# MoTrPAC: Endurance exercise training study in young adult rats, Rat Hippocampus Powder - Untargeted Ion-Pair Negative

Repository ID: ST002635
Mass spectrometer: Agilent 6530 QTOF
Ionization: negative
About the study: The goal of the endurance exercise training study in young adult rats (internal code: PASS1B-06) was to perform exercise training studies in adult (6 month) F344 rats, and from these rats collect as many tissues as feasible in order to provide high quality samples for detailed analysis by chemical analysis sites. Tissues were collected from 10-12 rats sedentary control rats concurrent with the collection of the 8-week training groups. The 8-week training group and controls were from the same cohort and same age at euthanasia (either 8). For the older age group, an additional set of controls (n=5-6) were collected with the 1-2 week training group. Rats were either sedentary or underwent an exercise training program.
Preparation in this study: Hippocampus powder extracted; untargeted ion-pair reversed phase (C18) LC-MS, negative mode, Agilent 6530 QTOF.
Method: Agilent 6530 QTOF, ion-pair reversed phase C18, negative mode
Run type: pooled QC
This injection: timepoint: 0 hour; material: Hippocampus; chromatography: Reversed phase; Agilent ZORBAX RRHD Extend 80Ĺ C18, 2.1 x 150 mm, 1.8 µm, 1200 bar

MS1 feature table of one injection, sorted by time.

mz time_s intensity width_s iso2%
1180.026 869 1.4e3 4 -
998.013 869 1.4e3 9 -
978.005 869 1.3e3 11 -
1042.018 869 1.3e3 10 -
556.266 869 1.3e3 17 -
727.572 869 1.0e3 6 -
930.003 869 1.0e3 11 -
996.716 870 2.3e3 9 -
512.293 870 2.1e3 22 -
1172.025 870 2.0e3 27 -
1094.017 870 1.9e3 9 -
1036.017 870 1.8e3 7 -
1126.019 870 1.8e3 14 -
472.326 870 1.8e3 7 -
1086.013 870 1.7e3 7 -
1012.018 870 1.6e3 18 -
1097.011 870 1.5e3 14 -
1135.012 870 1.5e3 6 -
1073.003 870 1.2e3 7 -
1107.011 870 1.1e3 8 -
940.013 870 1.0e3 11 -
1081.013 870 1.0e3 10 -
484.262 871 3.1e3 5 -
489.350 871 2.0e3 5 -
632.260 871 1.8e3 5 -
944.006 871 1.5e3 16 -
1188.022 871 1.5e3 9 -
1016.011 871 1.4e3 17 102
1096.027 871 1.3e3 17 -
954.001 871 1.3e3 7 -
1111.011 871 1.1e3 10 -
1051.005 871 1.1e3 7 -
1156.643 872 4.7e3 9 -
494.321 872 2.6e3 7 -
1198.697 872 2.4e3 7 -
1153.668 872 2.3e3 10 -
1160.020 872 2.0e3 7 -
826.767 872 1.9e3 10 -
1152.023 872 1.7e3 11 -
540.281 872 1.5e3 5 -
1080.027 872 1.5e3 14 -
1063.014 872 1.3e3 10 -
1158.643 872 1.1e3 5 -
1088.024 873 1.7e3 15 -
1102.033 873 1.6e3 12 -
1123.018 873 1.5e3 9 -
1158.046 873 1.5e3 12 -
1137.033 873 1.4e3 11 -
974.026 873 1.3e3 8 -
966.015 873 1.3e3 6 -
886.022 874 4.9e3 8 -
1112.619 874 3.1e3 9 -
1068.594 874 1.9e3 10 -
1154.022 874 1.7e3 18 -
1138.020 874 1.7e3 11 -
1062.024 874 1.5e3 15 -
1060.026 874 1.4e3 13 -
1106.024 874 1.3e3 17 -
1081.711 874 1.3e3 15 -
1006.022 874 1.2e3 16 -
1079.017 874 1.2e3 10 -
1091.023 874 1.2e3 14 -
1179.038 874 1.1e3 12 -
1101.032 874 1.1e3 8 -
309.174 875 4.3e3 6 -
390.311 875 2.1e3 13 -
554.299 875 1.8e3 22 -
1180.043 875 1.6e3 12 -
498.300 875 1.6e3 10 -
1058.038 875 1.6e3 11 -
1026.024 875 1.5e3 13 -
542.311 875 1.5e3 11 -
1074.035 875 1.5e3 11 -
1002.028 875 1.4e3 7 -
1050.023 875 1.3e3 7 -
1022.032 875 1.1e3 12 -
1004.025 875 1.1e3 12 -
1167.038 875 1.1e3 9 -
948.005 875 1.1e3 10 -
1110.662 875 1.0e3 4 -
279.157 876 3.6e3 9 -
543.357 876 1.9e3 9 -
1052.014 876 1.7e3 18 -
1156.044 876 1.4e3 9 -
112.983 876 1.3e3 12 -
1014.016 876 1.3e3 9 -
571.325 876 1.2e3 13 -
1135.034 876 1.1e3 7 -
279.163 877 3.9e3 8 -
518.269 877 2.9e3 7 -
810.597 877 2.7e3 15 -
767.449 877 2.4e3 8 -
824.557 877 2.4e3 8 -
505.345 877 2.2e3 9 -
543.367 877 2.0e3 7 -
826.787 877 1.7e3 12 -
1198.065 877 1.7e3 8 -
1082.025 877 1.7e3 11 -
574.308 877 1.5e3 10 -
1090.042 877 1.4e3 8 -
992.009 877 1.4e3 8 -
1067.029 877 1.4e3 10 74
374.165 877 1.4e3 7 -
1116.024 877 1.4e3 18 -
1048.028 877 1.3e3 9 -
491.323 877 1.3e3 17 -
1127.030 877 1.2e3 12 -
323.167 877 1.2e3 10 -
565.334 877 1.2e3 8 -
571.854 877 1.2e3 11 -
1155.041 877 1.2e3 13 -
688.225 877 1.1e3 7 -
727.592 877 1.1e3 11 -
1149.042 877 1.1e3 7 -
1085.027 877 1.1e3 9 -
1171.049 877 1.1e3 9 -
1122.032 878 1.6e3 8 -
1030.023 878 1.4e3 7 -
512.307 878 1.3e3 12 -
906.013 879 3.7e3 11 28
227.201 879 3.6e3 8 -
745.473 879 3.4e3 5 -
130.944 879 2.3e3 15 -
1160.949 879 2.3e3 11 -
489.366 879 1.9e3 11 -
478.151 879 1.7e3 11 -
1142.043 879 1.5e3 13 -
493.338 879 1.5e3 11 -
1128.041 879 1.4e3 9 94
1164.044 879 1.4e3 10 -
1160.036 879 1.4e3 12 -
1144.050 879 1.3e3 11 -
1044.028 879 1.1e3 13 -
821.034 880 4.9e3 11 -
730.304 880 4.1e3 8 -
557.428 880 3.7e3 7 -
990.990 880 3.6e3 13 -
353.201 880 3.2e3 6 -
902.426 880 2.9e3 4 -
900.259 880 2.8e3 8 -
1075.972 880 2.8e3 8 -
1123.400 880 2.5e3 9 -
573.315 880 2.4e3 8 -
475.175 880 2.3e3 11 -
506.206 880 2.1e3 4 -
880.444 880 1.7e3 9 -
1155.192 880 1.6e3 8 -
1166.041 880 1.6e3 12 -
1039.427 880 1.5e3 8 -
1078.031 880 1.3e3 7 -
557.178 880 1.2e3 9 -
1070.034 880 1.2e3 9 -
602.332 880 1.1e3 8 -
734.412 881 4.1e3 5 -
815.282 881 3.6e3 8 -
985.235 881 2.9e3 8 -
199.170 881 2.4e3 5 -
570.332 881 2.2e3 11 -
468.283 881 2.0e3 10 -
1070.213 881 1.9e3 9 -
911.765 881 1.8e3 15 -
982.023 881 1.7e3 10 -
560.153 881 1.5e3 11 -
423.228 881 1.4e3 4 -
498.306 881 1.2e3 12 -
1174.022 881 1.2e3 10 -
1104.032 881 1.1e3 7 -
397.228 882 2.7e3 5 -
327.194 882 2.4e3 12 -
725.290 882 1.9e3 6 -
1194.034 882 1.4e3 10 -
924.405 882 1.3e3 7 -
558.297 882 1.2e3 10 -
1150.035 882 1.2e3 12 -
1121.032 882 1.1e3 6 -
587.330 882 1.1e3 8 -
481.257 883 4.9e3 9 -
931.462 883 3.9e3 10 -
728.267 883 3.6e3 5 -
1038.424 883 2.9e3 8 -
526.316 883 1.9e3 8 -
985.006 883 1.7e3 11 -
787.609 883 1.3e3 15 -
401.898 883 1.1e3 11 -
496.310 884 4.5e3 5 -
868.269 884 1.6e3 8 -
441.251 884 1.6e3 6 -
529.292 884 1.6e3 7 -
876.224 884 1.3e3 4 -
868.562 884 1.2e3 9 -
1164.023 884 1.1e3 7 -
786.264 885 4.5e3 6 -
1044.170 885 4.2e3 7 -
783.290 885 4.0e3 6 -
914.065 885 4.0e3 6 -
507.269 885 2.8e3 5 -
1129.146 885 2.7e3 7 -
485.277 885 1.9e3 8 -
1178.036 885 1.5e3 10 -
1138.651 885 1.4e3 5 -
